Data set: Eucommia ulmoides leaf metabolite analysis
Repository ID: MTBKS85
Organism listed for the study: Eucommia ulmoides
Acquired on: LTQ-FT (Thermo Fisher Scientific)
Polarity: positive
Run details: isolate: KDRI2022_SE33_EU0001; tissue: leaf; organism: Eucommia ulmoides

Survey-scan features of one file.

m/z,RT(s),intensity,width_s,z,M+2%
605.188,975,2.2e5,16,1,-
1210.959,975,2.2e5,12,-,-
1285.488,975,9.8e4,18,2,-
1436.542,975,7.5e4,22,-,-
605.231,977,1.1e7,14,1,4
303.113,977,2.9e6,12,1,5
605.206,977,2.3e6,16,1,3
303.116,977,2.3e6,14,1,7
304.122,977,1.9e6,12,1,-
907.343,977,1.7e6,12,1,5
303.122,977,1.4e6,12,1,11
1058.399,977,1.1e6,14,2,-
1209.455,977,8.9e5,12,2,-
907.845,977,7.1e5,12,2,-
302.609,977,6.7e5,18,2,-
304.116,977,6.3e5,12,1,-
1209.790,977,4.5e5,14,1,-
907.323,977,4.4e5,14,1,-
1210.124,977,4.4e5,10,3,-
1108.752,977,3.5e5,12,3,-
907.288,977,3.4e5,12,1,-
1008.048,977,2.6e5,12,3,-
907.824,977,1.5e5,14,-,-
907.789,977,1.4e5,12,2,-
1360.512,977,1.4e5,10,2,-
1310.159,977,1.4e5,12,3,-
1209.415,977,1.2e5,16,2,-
756.287,977,1.2e5,16,2,-
453.657,977,1.2e5,16,-,-
1360.765,977,8.9e4,12,2,-
1285.737,977,7.7e4,12,-,-
1209.711,977,7.5e4,12,2,-
325.101,989,1.3e5,14,-,-
781.290,991,2.6e5,10,1,-
376.040,991,1.2e5,8,1,-
501.159,991,1.1e5,10,1,-
376.038,1000,1.1e5,12,1,-
810.417,1003,8.8e4,107,2,-
867.215,1010,1.3e5,16,1,14
376.038,1010,1.1e5,25,-,-
